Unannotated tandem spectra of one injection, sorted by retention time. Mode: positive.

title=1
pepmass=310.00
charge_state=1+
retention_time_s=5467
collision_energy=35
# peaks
#1 244.00 [313]
#2 252.07 [999]
#3 283.81 [210]
#4 292.08 [258]
END

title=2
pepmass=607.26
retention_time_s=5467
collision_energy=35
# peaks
#1 606.92 [999]
END

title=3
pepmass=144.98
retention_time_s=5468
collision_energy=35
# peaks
#1 144.55 [999]
END

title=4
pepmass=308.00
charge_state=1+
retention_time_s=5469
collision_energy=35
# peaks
#1 239.84 [238]
#2 244.74 [205]
#3 249.94 [184]
#4 261.91 [524]
#5 279.69 [202]
#6 290.15 [139]
#7 299.10 [999]
END

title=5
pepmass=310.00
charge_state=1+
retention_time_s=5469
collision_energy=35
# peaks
#1 268.74 [1]
#2 281.69 [1]
#3 291.94 [1]
#4 309.61 [999]
END

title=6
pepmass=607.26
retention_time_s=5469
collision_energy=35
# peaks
#1 606.94 [999]
END

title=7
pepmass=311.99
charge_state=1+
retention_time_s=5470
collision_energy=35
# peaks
#1 173.01 [1]
#2 284.81 [1]
#3 294.68 [1]
#4 311.63 [999]
END

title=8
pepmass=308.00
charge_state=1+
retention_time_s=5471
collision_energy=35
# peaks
#1 223.77 [339]
#2 266.75 [999]
#3 279.71 [358]
#4 280.69 [601]
#5 281.98 [754]
#6 289.80 [903]
#7 290.81 [604]
END

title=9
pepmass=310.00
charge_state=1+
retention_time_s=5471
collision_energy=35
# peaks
#1 291.36 [1]
#2 292.10 [1]
#3 307.78 [1]
#4 309.60 [999]
END

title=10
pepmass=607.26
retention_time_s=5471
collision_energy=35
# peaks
#1 606.98 [999]
END

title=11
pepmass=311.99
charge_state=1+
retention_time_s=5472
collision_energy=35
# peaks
#1 182.01 [1]
#2 281.73 [1]
#3 283.80 [1]
#4 294.85 [1]
#5 302.94 [1]
#6 311.60 [999]
END

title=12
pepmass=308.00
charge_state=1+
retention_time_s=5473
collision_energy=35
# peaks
#1 239.75 [1]
#2 279.74 [1]
#3 281.87 [1]
#4 287.73 [1]
#5 290.96 [1]
#6 307.61 [999]
END

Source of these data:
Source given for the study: Solanum lycopersicum
Instrument: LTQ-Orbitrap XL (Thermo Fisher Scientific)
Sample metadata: tissue: fruit; ecotype: Micro-Tom; cultivar: Micro-Tom; organism: Solanum lycopersicum; dev stage: stage 4 fruit
Dataset: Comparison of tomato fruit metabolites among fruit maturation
